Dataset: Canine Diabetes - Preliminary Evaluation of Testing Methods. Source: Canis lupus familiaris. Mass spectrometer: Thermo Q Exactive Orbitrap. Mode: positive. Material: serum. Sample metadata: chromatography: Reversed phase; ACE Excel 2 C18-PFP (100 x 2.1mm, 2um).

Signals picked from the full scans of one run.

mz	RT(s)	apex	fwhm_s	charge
245.0762	165	2.0e5	4	-
113.0345	165	5.2e5	4	1
160.1329	168	1.3e6	6	1
169.0604	169	6.9e5	5	-
142.0497	169	2.0e5	5	1
280.0897	170	2.3e5	4	1
121.0395	170	7.3e5	4	1
163.0603	172	2.7e5	11	1
251.0744	172	2.2e5	4	1
114.0549	175	4.6e5	6	1
116.1069	175	4.2e5	6	1
294.1539	176	3.0e5	5	1
145.0492	176	2.8e5	10	1
130.5256	176	2.2e5	4	-
127.0388	177	3.0e5	10	-
129.0656	177	4.2e5	4	1
188.1277	178	3.0e5	6	-
194.0841	180	4.9e5	4	-
133.5202	180	2.5e5	4	-
124.5151	180	2.2e5	4	-
185.0917	185	3.0e5	5	1
156.0652	186	1.8e5	4	-
143.0812	187	2.0e5	5	-
131.0701	188	1.9e5	14	-
153.0519	189	5.4e5	6	1
113.0596	190	5.4e5	10	1
118.9425	198	1.2e6	274	-
194.0841	198	6.5e5	4	-
162.0070	198	2.1e5	191	-
111.0391	199	1.7e5	8	-
83.0604	200	8.8e5	7	1
226.0450	200	1.8e5	4	-
282.0048	200	1.7e5	4	1
171.0745	200	5.4e5	4	-
107.0486	200	3.4e5	5	-
142.0955	200	3.0e5	4	-
79.5195	200	1.7e5	48	-
210.0830	200	3.3e5	3	-
147.0438	200	6.7e5	4	1
363.1539	200	3.9e5	3	1
119.0490	200	6.5e5	4	-
266.0328	200	6.4e5	5	-
220.0366	200	3.9e5	3	-
275.1092	200	3.6e5	4	1
184.0858	201	1.1e6	5	-
97.0284	201	2.0e5	86	-
168.0628	203	3.0e5	5	-
105.0032	204	2.7e5	67	-
146.0809	205	3.8e5	7	-
187.0395	205	1.9e5	4	-
156.0418	208	1.8e5	86	-
229.1177	211	2.2e5	5	-
139.5220	211	5.4e5	6	-
203.0344	211	2.7e5	6	1
151.0420	212	9.4e5	6	1
135.0474	212	2.2e5	5	-
175.0397	212	2.8e5	4	-
282.1190	215	5.5e5	5	1
192.1590	216	2.0e5	9	1
147.0645	218	1.7e5	4	-
169.0467	219	1.9e5	6	-
113.0232	220	1.9e5	289	-
226.1156	221	1.7e5	4	-
165.0771	222	1.3e6	5	-
186.0555	222	4.2e5	5	1
105.0003	222	5.4e5	5	-
166.0693	222	8.9e5	5	-
129.0548	223	1.8e5	104	-
161.9689	223	1.8e5	195	-
79.5195	223	1.9e5	47	-
144.0653	226	5.3e5	6	1
221.0915	226	2.6e5	5	1
83.0216	235	4.0e5	40	-
159.0761	236	3.2e5	5	1
176.0736	238	4.2e5	6	-
101.0596	241	4.4e5	10	-
141.0519	241	3.3e5	5	1
146.0809	244	2.1e5	6	-
126.0660	246	6.2e5	5	1
242.1128	247	3.4e5	6	-
234.9641	247	2.9e5	14	-
121.0718	247	2.5e5	44	-
212.9822	247	2.3e5	12	1
246.9576	247	2.2e5	13	-
264.9682	247	8.2e5	13	1
292.9630	247	2.3e5	13	1
303.9564	247	1.9e5	13	1
269.9735	248	3.0e5	14	-
287.9841	248	6.1e5	13	-
326.9723	248	3.0e5	13	-
281.1158	248	1.7e5	11	-
119.0894	248	1.8e5	17	-
172.0964	250	6.0e5	6	1
190.1069	250	3.5e5	6	1
217.1177	250	2.5e5	6	1
173.0781	252	4.3e5	6	-
151.0962	252	2.3e5	6	-
155.0811	254	5.7e5	7	1
145.0492	259	2.4e5	9	1
203.1385	261	2.5e5	6	-
83.0216	263	3.9e5	20	-
226.1043	269	6.8e5	8	1
83.0603	270	5.7e5	13	-
85.0280	270	3.4e5	17	1
134.9866	270	2.8e5	202	-
206.1273	271	5.4e5	9	-
164.9478	277	2.2e5	186	-
173.0430	280	7.0e5	7	-
151.0611	280	6.7e5	7	-
115.0390	280	2.3e5	13	-
152.9971	284	2.3e5	189	-
144.0652	288	2.4e5	10	-
153.0655	291	2.2e5	7	-
97.0076	294	1.7e5	188	-
122.0574	298	1.1e6	15	-
116.9661	302	5.5e5	201	-
83.0216	305	4.5e5	69	-
99.0032	306	3.7e5	191	-
164.0464	309	1.8e5	7	-
136.9530	309	1.0e6	258	-
105.0032	309	2.9e5	124	-
270.0941	309	1.9e5	7	1
130.9651	311	9.3e5	198	-
162.1121	313	2.3e5	7	1
125.0024	314	2.6e5	187	-
166.9860	314	2.8e5	182	-
148.9756	314	1.3e6	186	-
120.9807	315	1.3e6	186	-
126.9980	324	4.3e5	203	-
175.0396	327	2.6e5	6	1
151.0298	334	3.0e5	8	2
160.0350	334	3.6e5	8	-
130.0497	335	6.1e5	8	1
244.0607	335	3.0e5	8	1
152.0703	336	4.1e5	7	1
136.0612	337	3.4e5	6	1
290.0852	338	4.4e5	7	1
140.0680	339	1.1e6	75	-
129.0440	344	1.8e5	5	-
122.0191	345	5.6e5	225	-
130.0078	346	3.2e5	80	-
248.1485	347	2.4e5	4	1
150.0139	347	6.1e5	81	-
148.5271	349	1.8e5	5	-
130.0497	349	7.4e5	5	1
151.0298	349	5.4e5	5	2
244.0607	349	4.3e5	5	1
160.0351	350	5.7e5	5	2
120.0235	351	4.1e5	238	-
247.1282	351	3.6e5	4	1
148.0182	352	1.8e5	221	-
171.1124	353	2.1e5	3	-
90.0551	354	3.3e5	18	-
140.1431	355	2.3e5	6	-
180.9893	355	1.9e5	63	-
128.6408	355	1.7e5	5	-
431.3866	355	6.0e5	6	1
157.1697	355	5.7e5	5	-
151.6253	356	2.3e5	3	-
129.0439	356	4.2e5	5	-
178.0528	357	1.9e5	4	-
189.1229	358	3.4e5	3	1
140.0452	358	2.6e5	3	-
272.0869	358	2.0e5	3	-
257.1124	358	2.2e5	3	1
174.1233	359	1.1e6	3	1
215.1384	363	2.0e5	4	1
332.2483	365	2.8e5	3	1
408.1475	365	2.6e5	3	1
248.1485	365	4.9e5	2	1
140.0815	365	4.4e5	2	1
314.1447	365	2.3e5	3	1
195.0472	365	1.8e5	3	2
559.1498	365	9.9e5	2	1
174.5341	365	9.5e5	2	2
537.1679	365	7.6e5	2	1
163.0260	365	6.6e5	2	2
138.0427	365	6.4e5	2	1
353.0392	365	3.0e5	3	1
133.0494	365	2.5e5	3	-
154.0207	365	2.1e5	3	2
308.5739	365	1.9e5	2	2
257.0453	365	1.9e5	2	1
89.5067	365	2.6e5	10	-
328.1241	366	1.2e6	2	1
524.1776	366	4.5e5	2	1
157.0831	366	4.2e5	4	1
166.0718	366	3.0e5	2	-
152.0312	366	2.0e5	2	-
256.0969	367	6.7e5	3	1
262.1277	367	3.7e5	2	1
230.1387	368	2.0e5	3	1
122.5470	370	1.8e5	7	-
217.1905	370	1.9e5	2	1
171.1123	370	1.1e6	4	1
125.1071	371	2.0e5	4	1
144.1017	371	4.8e5	4	-
89.5067	371	3.8e5	6	-
82.0221	371	1.7e5	11	-
156.1378	371	2.4e5	3	1
125.0594	371	1.7e5	4	-
241.1539	371	1.3e6	7	1
158.0026	371	6.2e5	87	-
124.0869	371	1.7e5	10	-
279.1000	372	6.3e5	3	1
146.1170	372	2.4e5	3	-
183.0620	372	1.9e5	3	-
70.0125	373	1.2e6	96	-
166.3105	373	5.6e5	2	-
82.0221	373	2.0e5	2	-
165.8652	373	4.4e5	2	-
131.0812	373	3.7e5	16	-
89.5066	373	6.6e5	3	-
322.0539	373	3.6e5	2	-
210.0506	373	3.2e5	3	-
589.1698	373	1.8e5	2	-
158.0266	373	3.4e5	3	-
79.0538	373	3.3e5	3	-
155.0796	373	1.8e5	2	-
171.1022	374	1.0e6	3	-
285.1021	374	9.1e5	2	-
104.0616	374	3.5e5	3	-
121.0773	374	2.7e5	3	-
266.0099	374	2.5e5	2	-
190.0853	374	2.1e5	3	-
172.9561	374	2.0e5	100	-
107.0488	374	9.5e5	3	-
91.0535	374	6.3e5	3	-
307.0834	374	4.3e5	2	-
99.5122	374	4.2e5	20	-
111.5407	374	2.8e5	6	-
289.1250	374	2.3e5	2	-
100.5099	374	2.0e5	2	-
118.0648	374	1.9e5	2	-
132.0033	374	3.8e5	81	-
534.1885	374	1.9e5	2	-
369.1102	374	1.8e5	2	-
250.0378	374	9.3e5	3	-
77.0382	374	7.5e5	3	1
167.1430	374	2.2e5	2	-
74.0233	374	1.9e5	2	-
82.0221	375	2.2e5	2	-
165.8609	375	4.3e5	2	-
90.0550	375	5.3e5	9	-
118.1226	375	4.1e5	6	-
102.1275	376	5.9e5	12	1
101.5275	376	2.3e5	18	-
100.0327	376	6.0e5	91	-
293.0735	378	2.4e5	2	1
271.0917	379	3.9e5	2	1
279.0778	380	2.0e5	3	1
169.0967	380	8.5e5	3	1
158.9610	381	1.2e6	108	-
533.1594	381	8.9e5	2	1
257.0986	381	4.4e5	2	-
395.1528	381	4.1e5	3	1
141.0531	381	3.9e5	2	1
511.1776	381	3.7e5	1	1
302.0974	381	2.7e5	2	1
186.0505	381	2.3e5	2	1
141.0423	381	2.2e5	2	-
176.9716	381	1.8e5	104	-
186.9559	382	2.7e5	113	-
161.0917	382	3.5e5	3	1
211.1072	383	2.8e5	2	-
195.0648	383	2.5e5	2	1
222.0789	384	7.9e5	2	1
142.0335	384	6.6e5	2	-
130.5255	384	2.7e5	3	-
151.0297	384	2.2e5	2	2
123.0802	386	3.4e5	9	-
82.5371	386	6.8e5	111	-
146.1172	386	6.3e5	3	1
124.0868	387	2.1e5	82	-
219.1333	387	2.1e5	3	1
185.6263	387	2.5e5	5	2
224.5594	388	1.9e5	2	2
180.1014	388	3.7e5	2	1
136.0755	388	6.3e5	2	1
163.0862	388	2.2e5	2	-
94.0649	388	1.7e5	3	-
162.9976	389	4.7e5	101	-
231.0733	389	2.0e5	2	-
202.1433	389	4.1e5	2	1
160.0965	390	1.8e5	3	-
254.1604	390	1.8e5	2	1
271.0893	390	2.0e5	2	-
140.1067	391	1.8e5	9	1
157.0832	391	1.4e6	2	1
142.0335	393	2.2e5	2	-
323.1051	393	1.7e5	2	1
97.5144	395	3.4e5	95	-
267.0766	395	2.3e5	2	1
99.0138	395	3.1e5	72	-
303.0702	396	1.8e5	2	1
194.1171	396	1.4e6	14	-
287.0729	396	5.4e5	2	1
282.1177	396	2.0e5	2	-
144.1016	397	1.2e6	3	1
125.1072	397	3.7e5	3	1
119.0490	397	3.6e5	2	-
128.0542	397	2.0e5	2	-
150.0491	397	3.9e5	2	2
88.0393	397	2.5e5	4	-
170.5622	397	2.2e5	2	2
242.0992	397	2.1e5	2	-
99.0804	397	2.0e5	3	-
276.1435	398	1.8e5	2	-
158.0809	398	1.4e6	7	1
143.0393	398	4.6e5	102	-
134.0445	398	2.6e5	2	-
180.0627	398	2.0e5	8	-
219.7114	398	1.1e6	8	2
240.1798	398	6.0e5	2	1
212.1487	398	2.7e5	2	-
221.0914	399	2.5e5	2	1
238.1868	400	2.0e5	2	2
100.0288	400	3.8e5	82	-
137.0456	401	1.7e5	2	-
190.1433	402	2.1e5	2	-
100.1119	403	1.9e5	3	-
202.1432	403	8.9e5	2	1
305.0848	403	1.2e6	2	1
283.1029	403	7.1e5	2	1
151.0611	403	8.1e5	2	1
227.1020	403	3.9e5	3	1
216.1225	403	2.5e5	2	1
367.1491	404	2.2e5	2	1
146.0809	404	3.0e5	3	1
133.5440	404	2.0e5	3	-
100.0756	405	1.8e5	7	-
170.0807	405	2.4e5	2	-
189.1229	407	4.1e5	2	1
237.0862	408	1.0e6	2	1
88.0757	408	1.8e5	23	-
286.1025	408	6.1e5	2	1
154.0607	408	4.5e5	2	-
115.0752	408	3.1e5	3	1
308.0843	408	2.2e5	2	1
157.0831	409	1.1e6	2	1
138.0911	409	8.1e5	2	1
231.1696	409	3.7e5	2	1
297.1005	409	2.0e5	3	1
221.0933	409	6.8e5	4	-
247.1281	409	4.9e5	2	1
204.0684	409	2.5e5	2	1
326.1449	410	2.3e5	2	1
353.1962	411	2.0e5	2	1
382.1697	412	4.8e5	2	1
210.5619	412	4.4e5	2	2
220.1173	412	3.9e5	2	1
122.0962	412	2.5e5	6	1
273.0586	413	9.9e5	2	1
137.0455	413	5.7e5	2	1
210.1119	413	2.3e5	9	1
195.0681	414	7.2e5	2	1
111.0437	414	3.7e5	2	1
129.0546	414	3.3e5	2	-
74.0600	415	2.1e5	20	-
212.2059	416	3.5e5	12	-
229.0691	416	1.7e5	2	-
141.8066	416	1.8e5	11	-
145.0349	416	1.2e6	193	-
183.0988	416	6.3e5	2	1
165.0540	416	5.9e5	1	1
143.1064	416	4.2e5	2	1
123.0440	416	2.1e5	2	-
160.0753	417	5.6e5	2	1
189.1018	417	1.4e6	2	1
165.0578	418	8.4e5	2	1
231.1333	418	3.0e5	2	1
143.0325	418	1.9e5	2	-
311.1228	418	2.8e5	2	1
151.0786	418	2.0e5	2	-
82.0221	419	3.7e5	31	-
160.0965	419	6.1e5	2	1
195.1124	420	9.3e5	2	1
231.1697	420	1.8e5	2	1
263.0841	420	8.4e5	2	1
79.0178	420	7.6e5	21	-
178.1222	420	4.4e5	11	-
88.0756	421	2.0e5	24	-
171.1123	421	4.1e5	2	1
336.1066	422	4.0e5	2	1
312.1292	422	8.5e5	2	1
334.1112	422	2.3e5	2	1
134.0360	422	5.3e5	2	-
248.1307	422	3.7e5	2	1
111.0435	422	2.1e5	2	-
129.0546	422	2.8e5	2	-
284.1096	423	6.2e5	2	1
171.0542	423	6.1e5	2	2
279.1543	423	3.0e5	2	1
191.5674	423	2.9e5	2	2
239.1481	423	1.3e6	2	1
261.1301	423	1.1e6	2	1
256.1746	423	9.4e5	2	1
284.2059	423	4.1e5	2	1
208.1326	423	1.7e5	4	1
136.0728	424	2.2e5	2	-
